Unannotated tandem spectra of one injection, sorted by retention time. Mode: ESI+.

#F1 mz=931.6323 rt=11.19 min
1) 117.089 [4]
2) 186.121 [3]
3) 233.172 [2]
4) 244.161 [3]
5) 389.241 [3]
6) 447.290 [4]
7) 505.325 [5]
8) 563.365 [4]
9) 621.415 [4]
10) 679.441 [4]
11) 795.534 [6]
12) 853.573 [5]
13) 929.654 [2]
14) 931.628 [100]

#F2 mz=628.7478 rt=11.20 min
1) 117.086 [3]
2) 313.185 [2]
3) 331.204 [3]
4) 351.225 [2]
5) 389.247 [4]
6) 409.259 [2]
7) 438.280 [2]
8) 438.780 [2]
9) 447.281 [4]
10) 496.320 [2]
11) 505.324 [4]
12) 563.372 [2]
13) 621.413 [3]
14) 628.749 [100]

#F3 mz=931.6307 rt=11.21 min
1) 117.087 [3]
2) 157.101 [2]
3) 186.121 [3]
4) 244.162 [2]
5) 313.191 [2]
6) 389.240 [2]
7) 505.323 [2]
8) 563.359 [3]
9) 564.380 [2]
10) 621.411 [3]
11) 679.446 [3]
12) 737.484 [2]
13) 795.530 [3]
14) 931.629 [100]

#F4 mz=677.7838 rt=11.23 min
1) 337.104 [6]
2) 351.218 [4]
3) 365.129 [14]
4) 395.250 [3]
5) 477.295 [3]
6) 505.323 [3]
7) 563.363 [3]
8) 651.415 [4]
9) 675.677 [5]
10) 677.778 [100]

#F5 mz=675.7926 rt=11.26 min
1) 365.117 [60]
2) 395.242 [51]
3) 395.741 [50]
4) 467.301 [58]
5) 477.295 [50]
6) 505.331 [51]
7) 593.362 [56]
8) 651.433 [51]
9) 672.777 [100]
10) 673.099 [82]
11) 673.448 [85]
12) 673.773 [55]

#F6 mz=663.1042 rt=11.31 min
1) 496.333 [4]
2) 505.319 [5]
3) 607.385 [4]
4) 621.410 [6]
5) 661.452 [7]
6) 663.106 [100]

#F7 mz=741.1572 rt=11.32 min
1) 461.282 [5]
2) 467.304 [4]
3) 737.490 [8]
4) 739.483 [6]
5) 741.155 [100]

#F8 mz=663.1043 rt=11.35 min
1) 389.245 [3]
2) 409.252 [3]
3) 460.292 [4]
4) 489.310 [4]
5) 505.322 [4]
6) 563.366 [3]
7) 660.935 [3]
8) 663.103 [100]

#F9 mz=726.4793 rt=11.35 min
1) 148.994 [8]
2) 409.262 [5]
3) 431.293 [4]
4) 447.291 [5]
5) 598.485 [5]
6) 685.410 [6]
7) 686.428 [6]
8) 723.484 [5]
9) 724.479 [7]
10) 724.801 [6]
11) 726.478 [100]

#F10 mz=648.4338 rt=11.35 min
1) 175.131 [3]
2) 337.099 [20]
3) 371.235 [5]
4) 380.241 [5]
5) 409.261 [3]
6) 438.289 [5]
7) 447.278 [6]
8) 467.801 [3]
9) 496.330 [4]
10) 505.318 [4]
11) 563.374 [3]
12) 564.378 [3]
13) 622.405 [4]
14) 648.428 [100]

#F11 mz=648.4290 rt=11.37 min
1) 233.169 [2]
2) 337.100 [11]
3) 380.234 [2]
4) 409.261 [6]
5) 447.284 [5]
6) 467.307 [6]
7) 505.325 [5]
8) 621.402 [5]
9) 622.407 [3]
10) 648.429 [100]

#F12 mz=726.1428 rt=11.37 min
1) 159.135 [5]
2) 467.308 [5]
3) 560.493 [24]
4) 685.422 [13]
5) 723.485 [6]
6) 726.142 [100]

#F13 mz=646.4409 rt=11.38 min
1) 331.199 [41]
2) 337.101 [65]
3) 350.207 [41]
4) 389.244 [48]
5) 409.258 [44]
6) 438.284 [51]
7) 447.287 [99]
8) 448.282 [42]
9) 467.300 [42]
10) 496.322 [46]
11) 505.326 [100]
12) 554.362 [65]
13) 563.364 [53]

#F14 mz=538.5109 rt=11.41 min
1) 252.264 [13]
2) 264.265 [100]
3) 265.267 [17]
4) 282.276 [27]
5) 283.278 [5]

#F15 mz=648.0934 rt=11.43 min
1) 186.123 [2]
2) 337.097 [5]
3) 380.240 [4]
4) 389.245 [3]
5) 409.259 [3]
6) 438.283 [3]
7) 447.285 [3]
8) 467.301 [3]
9) 496.322 [2]
10) 505.325 [3]
11) 525.344 [2]
12) 563.361 [2]
13) 621.398 [3]
14) 648.094 [100]

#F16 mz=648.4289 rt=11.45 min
1) 337.100 [7]
2) 380.241 [1]
3) 389.241 [3]
4) 409.263 [2]
5) 438.280 [4]
6) 438.784 [2]
7) 447.287 [4]
8) 467.301 [2]
9) 496.326 [2]
10) 496.826 [2]
11) 505.323 [2]
12) 563.366 [2]
13) 621.405 [3]
14) 648.429 [100]

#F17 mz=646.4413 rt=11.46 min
1) 337.097 [50]
2) 380.242 [95]
3) 389.242 [94]
4) 409.262 [43]
5) 447.284 [74]
6) 467.805 [41]
7) 496.324 [62]
8) 496.827 [55]
9) 505.326 [100]
10) 563.361 [45]
11) 621.406 [57]
12) 643.417 [65]
13) 643.755 [68]
14) 644.082 [39]

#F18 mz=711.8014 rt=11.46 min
1) 347.197 [4]
2) 388.238 [3]
3) 417.250 [3]
4) 467.300 [3]
5) 551.311 [3]
6) 711.803 [100]

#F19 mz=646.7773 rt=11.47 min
1) 117.087 [53]
2) 337.099 [84]
3) 380.243 [47]
4) 389.242 [43]
5) 409.261 [53]
6) 438.282 [100]
7) 447.284 [83]
8) 467.297 [71]
9) 467.804 [53]
10) 496.319 [44]
11) 563.368 [41]
12) 621.409 [84]
13) 643.764 [34]
14) 644.425 [35]

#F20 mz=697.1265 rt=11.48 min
1) 593.385 [4]
2) 648.441 [3]
3) 697.127 [100]

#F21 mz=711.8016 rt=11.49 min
1) 380.242 [4]
2) 405.241 [4]
3) 417.265 [4]
4) 504.317 [6]
5) 505.332 [5]
6) 679.442 [5]
7) 711.802 [100]

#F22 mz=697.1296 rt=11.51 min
1) 409.265 [5]
2) 453.285 [3]
3) 482.299 [3]
4) 505.323 [3]
5) 563.364 [3]
6) 651.431 [3]
7) 697.127 [100]

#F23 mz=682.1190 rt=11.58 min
1) 337.097 [10]
2) 338.100 [5]
3) 365.134 [11]
4) 366.133 [5]
5) 409.758 [5]
6) 431.265 [5]
7) 489.813 [5]
8) 525.331 [5]
9) 679.417 [9]
10) 682.116 [100]

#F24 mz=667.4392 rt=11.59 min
1) 467.307 [7]
2) 651.420 [6]
3) 667.441 [100]

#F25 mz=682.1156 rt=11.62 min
1) 337.099 [10]
2) 365.131 [13]
3) 366.135 [5]
4) 505.329 [4]
5) 607.383 [4]
6) 679.442 [4]
7) 682.116 [100]

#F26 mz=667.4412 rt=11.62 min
1) 186.120 [3]
2) 351.217 [3]
3) 409.260 [3]
4) 438.279 [3]
5) 438.783 [3]
6) 447.280 [3]
7) 496.321 [2]
8) 505.324 [3]
9) 621.408 [4]
10) 622.016 [4]
11) 651.764 [3]
12) 664.435 [3]
13) 664.676 [2]
14) 667.438 [100]

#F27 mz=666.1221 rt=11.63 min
1) 136.059 [43]
2) 342.214 [42]
3) 389.242 [49]
4) 409.264 [45]
5) 409.761 [55]
6) 410.263 [52]
7) 438.278 [45]
8) 438.783 [67]
9) 447.285 [39]
10) 467.302 [76]
11) 505.321 [89]
12) 621.409 [100]
13) 663.433 [64]
14) 663.476 [64]

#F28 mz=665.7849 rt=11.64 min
1) 233.172 [88]
2) 380.239 [57]
3) 380.739 [54]
4) 389.247 [53]
5) 409.258 [58]
6) 423.255 [77]
7) 438.278 [84]
8) 447.291 [73]
9) 467.307 [63]
10) 505.329 [100]
11) 539.344 [54]
12) 563.358 [69]
13) 621.409 [62]
14) 663.458 [55]

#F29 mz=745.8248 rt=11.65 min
1) 468.286 [6]
2) 475.807 [5]
3) 742.507 [5]
4) 744.143 [5]
5) 745.824 [100]

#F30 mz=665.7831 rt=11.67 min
1) 186.121 [47]
2) 313.195 [52]
3) 380.241 [51]
4) 389.246 [52]
5) 409.263 [55]
6) 438.279 [44]
7) 447.276 [55]
8) 467.299 [100]
9) 505.328 [73]
10) 583.382 [45]
11) 621.409 [53]
12) 651.428 [42]
13) 663.106 [58]
14) 663.435 [59]

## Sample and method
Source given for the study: food metagenome
Instrument: maXis
Study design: Untargeted LC-MS/MS metabolomics of a plate of diverse complex food samples from the Global FoodOmics project. Each run is a different food item extracted with ethanol; no treatment comparison is designed.
Preparation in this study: Standard ethanol extraction of food; C18 reversed-phase UHPLC, Bruker maXis Impact, positive polarity LC-MS/MS.
This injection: extract: ethanol; method: C18 RP-UHPLC, positive polarity, maXis Impact; food item: duck Confit breast, medium rare; material: food
Dataset: GFOP - Food - Plate9 complex
Tags: Global FoodOmics, GFOP, food, complex, metabolome, microbiome
Accession: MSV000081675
